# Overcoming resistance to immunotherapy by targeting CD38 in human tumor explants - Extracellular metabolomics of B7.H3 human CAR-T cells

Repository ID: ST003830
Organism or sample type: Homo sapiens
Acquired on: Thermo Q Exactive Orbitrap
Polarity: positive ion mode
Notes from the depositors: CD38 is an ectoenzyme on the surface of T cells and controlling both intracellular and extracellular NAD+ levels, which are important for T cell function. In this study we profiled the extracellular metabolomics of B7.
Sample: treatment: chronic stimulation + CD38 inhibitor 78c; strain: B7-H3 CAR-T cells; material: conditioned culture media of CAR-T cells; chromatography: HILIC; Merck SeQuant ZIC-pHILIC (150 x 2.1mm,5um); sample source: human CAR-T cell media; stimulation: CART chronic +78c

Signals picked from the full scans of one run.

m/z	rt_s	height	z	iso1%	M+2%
120.048	183	5.3e5	-	-	-
239.103	183	5.0e5	-	-	-
98.060	183	4.4e5	-	-	-
148.087	183	4.2e5	-	-	-
207.088	183	4.0e5	-	-	-
142.098	183	3.9e5	-	-	-
196.108	183	3.4e5	-	-	-
215.139	184	3.4e6	1	11	-
201.087	184	2.5e6	-	-	-
80.049	184	7.3e5	-	-	-
197.129	184	6.5e5	-	-	-
150.059	184	5.9e5	-	-	-
208.108	184	5.2e5	-	-	-
283.122	184	4.7e5	-	-	-
247.174	185	1.6e6	-	-	-
123.020	185	1.5e6	-	-	-
123.063	185	1.2e6	-	-	-
176.118	185	7.0e5	-	-	-
152.047	185	6.1e5	-	-	-
97.079	185	5.8e5	-	-	-
168.090	185	5.8e5	-	-	-
282.120	185	4.3e5	-	-	-
179.074	185	4.1e5	-	-	-
185.071	185	3.7e5	-	-	-
115.050	185	3.6e5	-	-	-
264.134	185	3.6e5	-	-	-
229.155	187	1.7e6	-	-	-
112.076	187	3.4e5	-	-	-
264.100	188	8.6e5	-	-	-
290.069	189	1.0e6	-	-	-
98.073	189	6.5e5	-	-	-
199.054	189	4.3e5	-	-	-
288.108	189	3.2e5	-	-	-
377.045	190	5.4e5	-	-	-
141.066	191	2.8e6	1	8	-
264.108	191	2.2e6	-	-	-
144.982	191	1.8e6	-	-	-
141.102	191	1.7e6	-	-	-
399.027	191	1.2e6	1	30	-
330.166	191	1.1e6	-	-	-
247.108	191	1.1e6	-	-	-
146.980	191	9.0e5	-	-	-
528.202	191	7.7e5	1	27	-
132.066	191	5.1e5	-	-	-
393.019	191	5.0e5	-	-	-
276.144	191	4.9e5	-	-	-
218.103	191	4.3e5	-	-	-
261.022	191	4.1e5	-	-	-
299.070	192	3.4e6	1	13	-
160.061	192	2.2e6	-	-	-
220.108	192	1.9e6	1	14	-
136.087	192	1.9e6	-	-	-
137.082	192	1.6e6	-	-	-
98.071	192	1.2e6	-	-	-
267.098	192	8.5e5	-	-	-
163.098	192	8.4e5	-	-	-
296.060	192	7.7e5	-	-	-
179.093	192	7.3e5	-	-	-
139.098	192	6.9e5	-	-	-
128.082	192	6.8e5	-	-	-
193.109	192	6.1e5	-	-	-
250.093	192	5.7e5	-	-	-
171.149	192	5.2e5	-	-	-
175.098	192	5.0e5	-	-	-
218.083	192	5.0e5	-	-	-
165.077	192	4.4e5	-	-	-
145.097	192	4.3e5	-	-	-
209.104	192	4.1e5	-	-	-
205.097	192	4.0e5	-	-	-
191.093	192	4.0e5	-	-	-
177.114	192	3.5e5	-	-	-
134.071	192	3.4e5	-	-	-
169.109	192	3.3e5	-	-	-
180.087	192	3.2e5	-	-	-
184.108	193	1.7e6	-	-	-
343.096	193	6.7e5	-	-	-
313.103	195	3.8e6	1	13	-
200.056	195	3.6e6	1	13	-
168.066	195	1.4e6	-	-	-
246.097	195	1.2e6	-	-	-
238.108	195	1.1e6	-	-	-
266.139	195	1.1e6	1	19	-
248.113	195	8.4e5	-	-	-
322.140	195	7.0e5	-	-	-
174.076	195	6.9e5	-	-	-
302.123	195	6.4e5	-	-	-
218.066	195	6.2e5	-	-	-
319.129	195	4.8e5	-	-	-
450.170	195	4.5e5	-	-	-
203.139	195	3.5e5	-	-	-
290.123	195	3.3e5	-	-	-
216.050	196	1.1e6	-	-	-
149.024	196	1.0e6	-	-	-
270.155	196	8.5e5	-	-	-
216.087	196	7.0e5	-	-	-
194.085	196	5.0e5	-	-	-
235.060	196	3.9e5	-	-	-
424.154	196	3.9e5	-	-	-
284.113	196	3.4e5	-	-	-
126.066	197	2.2e6	-	-	-
